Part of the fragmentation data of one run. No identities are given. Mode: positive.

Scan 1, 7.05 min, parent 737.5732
135.117 | 2; 147.117 | 4; 148.120 | 1; 149.133 | 2; 151.111 | 2; 151.149 | 2; 161.133 | 3; 184.076 | 1; 189.162 | 2; 215.182 | 2; 233.228 | 2; 243.213 | 2; 247.240 | 1; 257.225 | 2; 259.242 | 2; 287.272 | 2; 315.196 | 6; 316.198 | 3; 333.206 | 12; 334.208 | 3; 351.216 | 10; 367.339 | 4; 368.338 | 3; 369.223 | 3; 369.351 | 100; 370.355 | 50; 371.354 | 3; 383.331 | 7; 384.335 | 9; 666.534 | 2; 684.544 | 12; 701.546 | 6; 702.557 | 16; 719.561 | 46; 720.563 | 15; 737.582 | 65.

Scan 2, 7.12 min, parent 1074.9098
243.212 | 6; 369.349 | 100; 370.355 | 29; 371.365 | 13; 495.419 | 5; 502.428 | 12; 503.420 | 12; 527.446 | 13; 528.365 | 8; 528.444 | 7; 529.437 | 9; 534.524 | 52; 552.527 | 29; 552.574 | 6; 562.438 | 5; 562.499 | 5; 574.497 | 5; 574.522 | 15; 575.516 | 40; 576.512 | 13; 576.531 | 12; 590.500 | 9; 601.527 | 5; 683.403 | 8; 786.614 | 7; 798.599 | 12; 799.087 | 30; 799.582 | 19; 809.565 | 11; 812.662 | 6; 813.612 | 10; 979.811 | 24; 1021.699 | 8; 1056.699 | 11; 1056.768 | 12; 1074.897 | 60.

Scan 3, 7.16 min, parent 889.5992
163.112 | 5; 217.159 | 2; 219.175 | 52; 233.155 | 1; 306.111 | 1; 307.115 | 4; 334.174 | 2; 346.178 | 3; 362.173 | 10; 363.180 | 6; 468.214 | 2; 469.219 | 2; 524.278 | 8; 525.280 | 6; 564.344 | 7; 580.343 | 4; 581.348 | 9; 630.312 | 3; 632.329 | 2; 648.322 | 2; 686.379 | 22; 687.394 | 4; 704.390 | 1; 742.444 | 15; 743.453 | 20; 760.453 | 1; 782.521 | 3; 788.521 | 2; 798.508 | 7; 799.513 | 100; 854.654 | 1; 889.601 | 85.

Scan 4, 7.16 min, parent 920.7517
261.223 | 1; 264.269 | 3; 277.220 | 2; 369.350 | 2; 467.373 | 4; 487.336 | 2; 489.361 | 1; 497.358 | 2; 511.379 | 2; 529.390 | 7; 534.526 | 13; 552.538 | 3; 573.490 | 4; 589.483 | 4; 590.485 | 2; 591.491 | 3; 593.458 | 2; 605.476 | 2; 611.469 | 14; 628.462 | 2; 629.481 | 9; 727.585 | 4; 743.586 | 5; 745.602 | 3; 753.602 | 24; 767.618 | 30; 785.631 | 17; 839.703 | 2; 849.698 | 23; 860.566 | 15; 867.708 | 100; 884.724 | 1; 885.717 | 31; 902.740 | 5; 902.868 | 7; 920.749 | 100.

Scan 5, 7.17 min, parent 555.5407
252.263 | 2; 253.271 | 3; 254.274 | 3; 264.268 | 12; 265.272 | 29; 266.275 | 25; 267.280 | 9; 282.289 | 3; 283.287 | 4; 284.286 | 3; 285.296 | 1; 369.348 | 2; 370.356 | 10; 507.525 | 3; 519.522 | 9; 535.527 | 9; 537.534 | 100; 538.536 | 3; 555.544 | 20.

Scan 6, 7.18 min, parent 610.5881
59.063 | 19; 161.129 | 1; 247.244 | 1; 264.270 | 2; 312.257 | 1; 313.266 | 1; 338.281 | 1; 355.068 | 2; 369.352 | 16; 395.364 | 1; 516.511 | 1; 534.521 | 5; 552.542 | 2; 575.496 | 7; 593.454 | 1; 593.498 | 1; 610.586 | 100.

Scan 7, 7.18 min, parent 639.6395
88.113 | 41; 175.146 | 1; 204.198 | 1; 223.051 | 1; 264.266 | 10; 272.219 | 2; 279.117 | 2; 282.276 | 1; 335.191 | 3; 336.189 | 5; 370.343 | 3; 454.232 | 2; 509.251 | 1; 509.281 | 2; 510.188 | 17; 510.223 | 1; 510.274 | 8; 534.517 | 30; 552.534 | 16; 552.553 | 3; 566.225 | 2; 566.247 | 7; 566.336 | 2; 566.361 | 1; 619.200 | 1; 621.293 | 2; 622.312 | 62; 622.373 | 7; 622.408 | 16; 622.449 | 1; 639.636 | 100.

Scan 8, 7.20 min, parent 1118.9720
264.269 | 9; 369.352 | 2; 504.517 | 3; 516.515 | 7; 534.523 | 100; 552.538 | 59; 567.438 | 8; 573.482 | 1; 574.518 | 22; 608.520 | 3; 762.579 | 1; 762.603 | 3; 763.595 | 2; 786.575 | 1; 920.881 | 2; 1100.970 | 1; 1118.966 | 26.

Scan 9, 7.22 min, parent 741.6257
135.118 | 2; 147.118 | 2; 161.135 | 4; 162.136 | 3; 163.150 | 2; 175.148 | 2; 233.226 | 2; 243.208 | 3; 259.238 | 2; 284.210 | 2; 287.266 | 2; 301.218 | 11; 302.219 | 5; 303.229 | 3; 317.210 | 2; 318.216 | 3; 319.226 | 5; 320.224 | 2; 337.237 | 14; 338.243 | 9; 368.339 | 2; 369.166 | 2; 369.351 | 76; 370.355 | 100; 371.360 | 10; 372.358 | 4; 373.192 | 4; 373.208 | 3; 548.454 | 3; 644.494 | 2; 670.564 | 23; 688.580 | 10; 706.583 | 38; 723.610 | 2; 724.581 | 3; 741.622 | 24.

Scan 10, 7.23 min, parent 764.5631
125.000 | 3; 184.074 | 100; 185.077 | 42; 186.078 | 18; 579.536 | 3; 762.146 | 9.

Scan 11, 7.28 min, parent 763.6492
86.098 | 2; 125.000 | 5; 184.074 | 100; 185.077 | 39; 510.356 | 2; 511.360 | 2; 761.151 | 14.

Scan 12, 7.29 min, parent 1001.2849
281.053 | 1; 282.054 | 1; 297.080 | 1; 343.012 | 1; 355.069 | 6; 356.072 | 5; 357.070 | 5; 358.068 | 3; 371.105 | 7; 372.099 | 5; 373.100 | 5; 374.109 | 2; 429.088 | 5; 430.091 | 4; 431.089 | 4; 432.091 | 3; 445.122 | 2; 446.113 | 2; 446.132 | 1; 447.123 | 3; 448.120 | 2; 503.101 | 2; 505.105 | 2; 506.102 | 1; 520.137 | 1; 522.134 | 2; 575.512 | 3; 576.507 | 2; 929.700 | 1; 947.708 | 1; 948.687 | 3; 948.723 | 2; 965.715 | 2; 966.248 | 12; 966.692 | 2; 1001.286 | 100.

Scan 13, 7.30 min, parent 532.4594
55.021 | 3; 89.007 | 3; 115.021 | 4; 143.016 | 34; 161.026 | 4; 329.215 | 44; 347.227 | 4; 369.352 | 10; 515.413 | 100.

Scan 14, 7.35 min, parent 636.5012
135.116 | 2; 147.116 | 3; 149.133 | 1; 161.134 | 3; 175.147 | 1; 189.166 | 2; 203.181 | 2; 205.203 | 1; 215.177 | 2; 217.189 | 1; 219.211 | 1; 233.222 | 1; 243.211 | 2; 247.239 | 1; 251.125 | 1; 259.241 | 2; 287.281 | 1; 337.276 | 5; 338.275 | 6; 339.276 | 6; 369.314 | 1; 369.351 | 100; 370.353 | 1; 599.498 | 2; 600.517 | 1; 601.508 | 35; 618.481 | 1; 618.586 | 1; 619.467 | 5; 619.521 | 16; 619.575 | 2; 636.500 | 19.

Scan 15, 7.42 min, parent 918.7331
261.220 | 2; 277.216 | 4; 293.211 | 5; 313.274 | 1; 367.249 | 1; 467.371 | 2; 505.353 | 2; 507.399 | 2; 527.373 | 1; 545.387 | 3; 573.485 | 10; 575.507 | 1; 579.534 | 1; 589.482 | 12; 591.484 | 1; 603.463 | 1; 605.476 | 15; 606.477 | 2; 607.485 | 2; 609.455 | 3; 627.459 | 26; 629.472 | 1; 644.457 | 1; 645.456 | 2; 761.591 | 6; 767.624 | 1; 769.590 | 2; 769.615 | 2; 783.611 | 8; 801.621 | 6; 847.671 | 2; 865.686 | 40; 883.698 | 49; 900.704 | 1; 901.702 | 10; 918.732 | 100.

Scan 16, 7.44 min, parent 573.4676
59.063 | 12; 147.116 | 2; 159.119 | 1; 161.131 | 2; 205.084 | 10; 243.207 | 3; 264.261 | 1; 355.291 | 6; 356.287 | 4; 370.347 | 2; 370.356 | 11; 371.357 | 1; 372.363 | 4; 397.387 | 3; 412.332 | 8; 538.498 | 4; 555.535 | 1; 573.467 | 100.

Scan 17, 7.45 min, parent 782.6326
161.133 | 5; 184.073 | 91; 264.267 | 24; 333.207 | 8; 351.212 | 5; 367.332 | 4; 369.218 | 5; 369.351 | 39; 383.365 | 10; 397.383 | 81; 425.293 | 6; 429.374 | 7; 449.297 | 8; 461.331 | 5; 509.345 | 11; 575.512 | 16; 577.511 | 6; 584.572 | 13; 599.505 | 7; 602.585 | 43; 620.593 | 9; 641.579 | 10; 687.550 | 4; 729.576 | 11; 747.593 | 33; 764.636 | 100; 765.555 | 6; 765.603 | 18; 780.081 | 5; 780.122 | 5.

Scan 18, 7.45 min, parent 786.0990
86.098 | 1; 124.999 | 2; 184.073 | 100; 185.077 | 1; 369.351 | 2; 384.368 | 1; 487.336 | 1; 578.522 | 2; 718.609 | 1; 767.644 | 3; 768.612 | 1; 783.144 | 1; 786.101 | 3.

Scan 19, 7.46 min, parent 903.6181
163.109 | 2; 184.072 | 4; 217.159 | 3; 219.175 | 29; 260.165 | 2; 307.122 | 2; 346.173 | 3; 353.227 | 2; 362.173 | 4; 363.179 | 3; 369.352 | 3; 430.368 | 3; 524.280 | 3; 525.278 | 3; 564.335 | 5; 581.348 | 7; 593.449 | 4; 594.457 | 6; 595.465 | 3; 596.461 | 2; 632.326 | 5; 687.381 | 2; 743.438 | 6; 743.469 | 7; 768.613 | 2; 788.622 | 8; 799.515 | 46; 814.623 | 6; 815.618 | 3; 816.637 | 12; 821.658 | 4; 850.695 | 100; 868.697 | 5; 868.726 | 3; 885.741 | 3; 886.645 | 4.

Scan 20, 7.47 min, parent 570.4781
109.104 | 1; 135.117 | 2; 136.119 | 1; 147.117 | 3; 161.132 | 4; 165.091 | 1; 175.148 | 2; 176.149 | 1; 183.100 | 4; 184.106 | 3; 189.165 | 1; 203.180 | 2; 215.181 | 2; 229.201 | 1; 233.223 | 2; 243.210 | 2; 247.241 | 1; 257.229 | 1; 259.242 | 1; 260.248 | 1; 261.259 | 2; 287.277 | 3; 369.173 | 1; 369.351 | 100; 370.355 | 29; 371.359 | 33; 535.477 | 2; 553.456 | 16; 570.475 | 14.

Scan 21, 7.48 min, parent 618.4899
105.068 | 1; 135.116 | 1; 147.124 | 1; 149.130 | 4; 161.132 | 2; 175.147 | 1; 189.093 | 2; 189.159 | 1; 197.111 | 1; 215.180 | 3; 228.266 | 2; 229.196 | 1; 233.230 | 2; 243.208 | 1; 243.231 | 1; 250.143 | 21; 255.238 | 2; 259.230 | 1; 271.244 | 1; 283.259 | 4; 287.272 | 2; 369.352 | 29; 369.382 | 1; 391.275 | 1; 432.275 | 1; 558.453 | 1; 600.486 | 1; 601.452 | 1; 601.477 | 3; 601.490 | 2; 616.541 | 2; 618.486 | 100.

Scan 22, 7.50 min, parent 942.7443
179.142 | 1; 219.172 | 1; 277.221 | 3; 293.214 | 3; 313.276 | 1; 547.479 | 1; 549.489 | 1; 573.481 | 2; 575.504 | 3; 589.477 | 2; 597.488 | 3; 599.501 | 1; 603.547 | 1; 605.474 | 3; 615.498 | 11; 625.449 | 1; 627.460 | 4; 629.459 | 1; 629.486 | 1; 631.491 | 11; 643.391 | 1; 643.457 | 13; 645.473 | 2; 651.456 | 3; 653.465 | 1; 755.577 | 1; 769.598 | 1; 785.581 | 1; 809.635 | 1; 849.658 | 1; 871.677 | 3; 889.682 | 12; 907.697 | 47; 924.686 | 1; 925.708 | 30; 942.733 | 100.

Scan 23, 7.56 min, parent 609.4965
59.063 | 17; 147.068 | 1; 221.080 | 2; 266.997 | 3; 281.050 | 3; 299.061 | 1; 355.071 | 13; 371.109 | 1; 400.986 | 3; 400.998 | 1; 415.040 | 1; 577.116 | 1; 577.138 | 1; 609.498 | 100.

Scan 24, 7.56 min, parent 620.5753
89.058 | 13; 89.070 | 25; 117.091 | 43; 133.085 | 62; 151.096 | 8; 161.099 | 34; 161.114 | 13; 177.110 | 18; 177.125 | 36; 183.212 | 36; 230.246 | 61; 250.144 | 42; 299.066 | 46; 315.275 | 36; 315.293 | 18; 347.313 | 12; 359.305 | 38; 369.345 | 100; 369.364 | 58; 370.356 | 26; 371.368 | 26; 508.263 | 45; 525.205 | 46; 540.440 | 31; 573.280 | 16; 603.422 | 66.

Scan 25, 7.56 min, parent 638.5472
88.113 | 25; 95.095 | 1; 119.088 | 1; 147.123 | 1; 149.134 | 1; 161.134 | 2; 179.179 | 2; 193.192 | 1; 219.213 | 2; 223.055 | 1; 233.114 | 1; 233.217 | 3; 243.221 | 1; 245.235 | 2; 253.150 | 3; 255.212 | 1; 259.244 | 1; 271.205 | 4; 283.262 | 5; 311.296 | 9; 335.164 | 1; 335.175 | 1; 368.183 | 2; 369.355 | 50; 370.370 | 7; 371.357 | 2; 381.347 | 2; 383.366 | 7; 395.365 | 1; 509.183 | 11; 565.246 | 7; 565.268 | 3; 578.467 | 3; 621.305 | 32; 621.473 | 2; 638.546 | 100.

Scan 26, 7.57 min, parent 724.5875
135.119 | 3; 161.136 | 3; 303.191 | 6; 303.232 | 4; 311.294 | 3; 313.272 | 7; 337.281 | 4; 367.335 | 5; 367.355 | 3; 368.343 | 7; 369.356 | 51; 370.363 | 14; 371.361 | 9; 381.353 | 3; 383.335 | 9; 385.339 | 4; 387.360 | 3; 427.329 | 3; 427.357 | 3; 451.294 | 4; 451.342 | 4; 479.335 | 6; 549.491 | 11; 552.328 | 4; 575.501 | 25; 577.507 | 8; 595.358 | 3; 651.409 | 4; 664.453 | 5; 671.529 | 11; 689.559 | 11; 689.586 | 12; 707.468 | 7; 707.576 | 16; 707.623 | 5; 724.595 | 100.

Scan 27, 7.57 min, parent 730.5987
135.118 | 2; 147.121 | 2; 149.131 | 1; 161.130 | 2; 175.151 | 2; 203.179 | 2; 215.181 | 2; 233.226 | 2; 243.211 | 2; 257.229 | 1; 259.243 | 2; 273.260 | 1; 287.279 | 1; 291.200 | 3; 313.293 | 1; 327.218 | 2; 345.232 | 6; 367.355 | 1; 369.352 | 100; 370.352 | 1; 371.356 | 1; 397.295 | 2; 589.548 | 1; 695.545 | 1; 713.568 | 4; 730.589 | 94.

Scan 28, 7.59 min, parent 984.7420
163.110 | 2; 179.109 | 1; 219.175 | 5; 220.176 | 2; 306.113 | 1; 339.202 | 1; 369.350 | 1; 468.210 | 1; 524.272 | 4; 525.279 | 3; 573.500 | 2; 575.264 | 2; 575.504 | 13; 577.517 | 2; 599.512 | 2; 601.507 | 1; 601.531 | 2; 631.330 | 3; 632.323 | 2; 651.460 | 1; 657.470 | 1; 667.463 | 1; 693.450 | 1; 693.479 | 2; 743.448 | 1; 767.566 | 1; 849.681 | 1; 913.686 | 1; 913.719 | 2; 931.702 | 12; 949.711 | 13; 966.749 | 1; 967.623 | 1; 967.691 | 3; 967.739 | 3; 984.752 | 100.

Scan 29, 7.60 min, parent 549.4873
95.091 | 1; 147.118 | 3; 181.084 | 5; 204.985 | 3; 217.215 | 2; 264.271 | 2; 317.108 | 4; 369.350 | 3; 370.350 | 7; 489.238 | 3; 507.268 | 15; 549.487 | 100.

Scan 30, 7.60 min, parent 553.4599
121.102 | 1; 123.120 | 2; 135.118 | 3; 147.123 | 1; 161.132 | 3; 167.106 | 1; 175.148 | 3; 205.185 | 4; 217.209 | 2; 259.240 | 1; 264.266 | 6; 265.272 | 12; 273.269 | 1; 369.350 | 100; 369.397 | 3; 370.353 | 5; 535.451 | 3; 535.526 | 23; 553.458 | 11.

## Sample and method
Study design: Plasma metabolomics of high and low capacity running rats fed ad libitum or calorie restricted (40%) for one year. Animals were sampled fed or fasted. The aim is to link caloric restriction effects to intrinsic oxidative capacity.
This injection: method: reversed phase LC-QTOF; run type: pooled QC
Study: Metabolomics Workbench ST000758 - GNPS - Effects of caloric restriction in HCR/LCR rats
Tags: Metabolomics Workbench, ST000758, MS analysis
